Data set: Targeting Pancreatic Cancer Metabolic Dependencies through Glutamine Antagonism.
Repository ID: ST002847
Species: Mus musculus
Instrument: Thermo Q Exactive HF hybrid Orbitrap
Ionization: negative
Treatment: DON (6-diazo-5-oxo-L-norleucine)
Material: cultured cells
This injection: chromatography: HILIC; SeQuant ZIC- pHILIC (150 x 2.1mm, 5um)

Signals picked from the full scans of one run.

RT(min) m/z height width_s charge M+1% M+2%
7.72 78.1055 3.3e4 14 - - -
7.72 122.0446 3.1e4 12 - - -
7.72 122.0279 3.0e4 15 - - -
7.72 78.0976 2.7e4 12 - - -
7.74 135.0013 9.4e4 19 - - -
7.74 94.9624 6.7e4 20 - - -
7.74 157.1223 4.8e4 28 - - -
7.74 488.0847 4.3e4 16 - - -
7.74 265.7438 3.2e4 15 - - -
7.74 268.4116 2.9e4 10 - - -
7.76 267.1548 1.5e5 13 - - -
7.76 137.0747 8.0e4 8 - - -
7.76 130.1137 7.9e4 14 - - -
7.76 78.1052 6.1e4 13 - - -
7.76 78.0830 6.1e4 10 - - -
7.76 152.9181 6.0e4 17 - - -
7.76 89.0414 5.7e4 49 - - -
7.76 135.0593 5.5e4 10 - - -
7.76 137.1331 5.3e4 24 - - -
7.76 121.9988 5.3e4 5 - - -
7.76 78.0939 5.1e4 12 - - -
7.76 136.0268 3.0e4 10 - - -
7.79 157.1222 4.2e4 52 - - -
7.79 122.0247 3.7e4 17 - - -
7.79 143.1064 3.1e4 44 - - -
7.81 266.9969 1.7e5 15 - - -
7.81 130.1126 1.4e5 20 - - -
7.81 122.0464 5.3e4 5 - - -
7.81 78.0950 4.8e4 8 - - -
7.83 150.9198 1.8e5 16 - - -
7.83 93.0175 4.0e4 175 - - -
7.85 130.0589 1.5e5 16 - - -
7.85 106.0397 1.1e5 5 - - -
7.85 166.0141 7.1e4 24 - - -
7.85 78.1066 5.0e4 16 - - -
7.85 122.0014 4.8e4 9 - - -
7.85 91.0049 4.5e4 24 - - -
7.85 107.0349 3.3e4 8 - - -
7.85 103.0387 2.7e4 29 - - -
7.87 128.0094 1.6e5 6 - - -
7.87 122.0234 6.9e4 10 - - -
7.87 235.9526 4.1e4 28 - - -
7.87 122.0454 4.1e4 8 - - -
7.87 488.0939 3.9e4 13 - - -
7.87 78.0842 3.8e4 8 - - -
7.89 116.9332 9.7e4 71 - - -
7.89 78.0955 4.3e4 13 - - -
7.89 78.1072 3.4e4 16 - - -
7.91 166.0915 7.6e4 31 - - -
7.94 165.9783 1.0e5 41 - - -
7.94 213.0120 6.4e4 28 - - -
7.96 130.0599 7.6e4 15 - - -
7.96 137.0749 5.2e4 15 - - -
7.96 121.9997 3.4e4 10 - - -
7.96 159.8857 3.1e4 8 - - -
7.96 122.0443 3.0e4 12 - - -
8.00 212.9869 3.4e4 10 - - -
8.03 164.0711 3.4e4 31 - - -
8.08 134.8641 9.6e4 24 - - -
8.08 166.0925 8.0e4 15 - - -
8.08 94.9964 7.6e4 19 - - -
8.08 91.0368 3.7e4 24 - - -
8.08 229.0069 3.0e4 13 - - -
8.10 166.0154 7.6e4 14 - - -
8.10 94.9629 7.4e4 14 - - -
8.10 154.0226 4.6e4 10 - - -
8.10 154.0917 4.0e4 10 - - -
8.10 91.0054 3.7e4 23 - - -
8.12 322.0077 3.3e4 16 - - -
8.12 225.0635 3.0e4 19 - - -
8.12 153.0536 3.0e4 16 - - -
8.12 78.0833 2.9e4 13 - - -
8.15 203.0666 1.5e5 15 1 6 -
8.15 192.0327 5.7e4 13 - - -
8.15 156.0527 3.1e4 15 - - -
8.15 122.0009 3.1e4 15 - - -
8.15 78.1063 2.9e4 12 - - -
8.15 153.0527 2.6e4 19 - - -
8.17 132.8666 1.6e5 39 - - -
8.17 82.0286 1.2e5 13 - - -
8.17 146.0764 5.8e4 5 - - -
8.17 328.0217 5.7e4 16 - - -
8.19 98.0234 7.7e4 18 - - -
8.19 106.0396 6.3e4 7 - - -
8.19 154.0215 3.7e4 12 - - -
8.19 122.0223 3.4e4 15 - - -
8.19 156.0520 3.0e4 16 - - -
8.21 122.0234 4.3e4 16 - - -
8.23 74.0235 1.6e5 16 - - -
8.23 122.0456 3.0e4 19 - - -
8.25 116.0340 1.5e5 14 - - -
8.25 241.1072 6.5e4 15 - - -
8.25 111.0074 4.7e4 41 - - -
8.25 209.0227 3.4e4 16 - - -
8.25 157.0493 3.3e4 35 - - -
8.25 122.0016 2.9e4 6 - - -
8.25 78.0957 2.7e4 5 - - -
8.28 146.0125 6.4e4 16 - - -
8.28 293.1134 3.7e4 26 - - -
8.28 122.0247 3.0e4 19 - - -
8.28 224.8025 2.9e4 25 - - -
8.28 78.0841 2.7e4 12 - - -
8.28 215.0914 2.6e4 26 - - -
8.30 94.9624 8.9e4 15 - - -
8.30 166.0142 8.0e4 18 - - -
8.32 206.0459 7.1e4 91 - - -
8.32 89.0415 4.7e4 16 - - -
8.34 215.8368 1.3e5 17 - - -
8.34 217.8350 4.1e4 19 - - -
8.34 91.0049 3.5e4 18 - - -
8.38 102.0183 9.5e4 14 - - -
8.38 227.0915 2.7e4 115 - - -
8.38 339.0967 2.6e4 50 - - -
8.40 185.0212 1.4e5 13 - - -
8.40 94.9964 9.6e4 6 - - -
8.40 127.9834 8.5e4 6 - - -
8.40 94.9631 8.5e4 6 - - -
8.40 166.0927 7.9e4 9 - - -
8.40 166.0156 6.8e4 6 - - -
8.40 265.1470 5.4e4 144 - - -
8.40 174.9537 3.4e4 20 - - -
8.43 169.0974 1.4e5 39 - - -
8.43 168.0492 1.1e5 81 - - -
8.43 124.9902 3.2e4 9 - - -
8.43 377.1408 2.9e4 87 - - -
8.45 242.0774 1.9e5 13 1 6 -
8.45 167.0567 1.4e5 114 - - -
8.45 237.1235 1.3e5 141 - - -
8.45 189.0869 3.0e4 25 - - -
8.47 78.0828 2.6e4 14 - - -
8.49 140.0705 1.2e5 113 - - -
8.49 89.0414 5.1e4 8 - - -
8.49 78.1053 2.6e4 13 - - -
8.49 222.0973 2.6e4 16 - - -
8.51 199.0367 1.1e5 14 1 4 -
8.51 170.0562 4.4e4 14 - - -
8.54 122.0226 4.5e4 7 - - -
8.54 78.0832 2.8e4 8 - - -
8.56 128.0355 8.4e4 8 - - -
8.56 122.0256 4.0e4 5 - - -
8.56 171.1051 2.6e4 10 - - -
8.58 122.0467 3.0e4 9 - - -
8.60 166.0142 8.0e4 28 - - -
8.60 75.0076 5.9e4 20 - - -
8.60 173.9564 5.6e4 23 - - -
8.60 106.0396 4.9e4 5 - - -
8.60 122.0233 3.6e4 5 - - -
8.60 122.0007 3.0e4 10 - - -
8.62 94.9625 9.8e4 28 - - -
8.62 91.0050 3.8e4 34 - - -
8.62 185.0922 2.8e4 21 - - -
8.62 76.9565 2.6e4 34 - - -
8.64 89.0414 4.8e4 5 - - -
8.67 122.0201 4.8e4 14 - - -
8.67 121.9977 2.9e4 13 - - -
8.67 248.9237 2.8e4 14 - - -
8.67 122.0413 2.8e4 9 - - -
8.67 78.0814 2.7e4 5 - - -
8.69 151.0596 5.7e4 10 - - -
8.69 185.0809 3.8e4 159 - - -
8.69 127.8964 3.4e4 6 - - -
8.69 172.0230 3.3e4 13 - - -
8.69 171.0251 3.1e4 10 - - -
8.71 78.0818 2.8e4 9 - - -
8.71 179.0549 2.6e4 40 - - -
8.73 89.0414 4.8e4 8 - - -
8.73 239.1392 4.3e4 147 - - -
8.73 78.1040 3.2e4 12 - - -
8.73 78.0930 2.8e4 9 - - -
8.75 132.8666 1.6e5 76 - - -
8.75 94.9959 9.6e4 34 - - -
8.75 166.0916 8.2e4 34 - - -
8.75 267.0729 6.3e4 5 - - -
8.75 310.0347 4.7e4 21 - - -
8.75 82.9529 3.9e4 55 - - -
8.75 171.0241 3.0e4 19 - - -
8.75 171.1062 3.0e4 14 - - -
8.77 78.0932 3.4e4 5 - - -
8.77 187.0971 3.0e4 24 - - -
8.79 127.9825 1.1e5 29 - - -
8.79 157.0495 3.4e4 133 - - -
8.82 143.0766 9.9e4 15 - - -
8.82 94.9965 9.5e4 16 - - -
8.82 166.0928 6.6e4 15 - - -
8.82 233.1430 5.0e4 15 - - -
8.84 101.0342 4.7e4 16 - - -
8.84 89.0414 4.7e4 14 - - -
8.84 426.1172 3.2e4 16 - - -
8.84 403.1819 2.6e4 19 - - -
8.86 78.0935 3.7e4 12 - - -
8.86 97.0393 3.5e4 18 - - -
8.86 101.0345 3.1e4 17 - - -
8.86 219.0977 2.8e4 28 - - -
8.89 87.0551 1.1e5 16 - - -
8.89 165.0273 9.0e4 14 - - -
8.89 255.0590 7.1e4 15 - - -
8.89 84.0078 6.9e4 20 - - -
8.89 122.0209 5.5e4 10 - - -
8.89 784.1466 4.7e4 20 1 43 -
8.89 122.0435 3.8e4 24 - - -
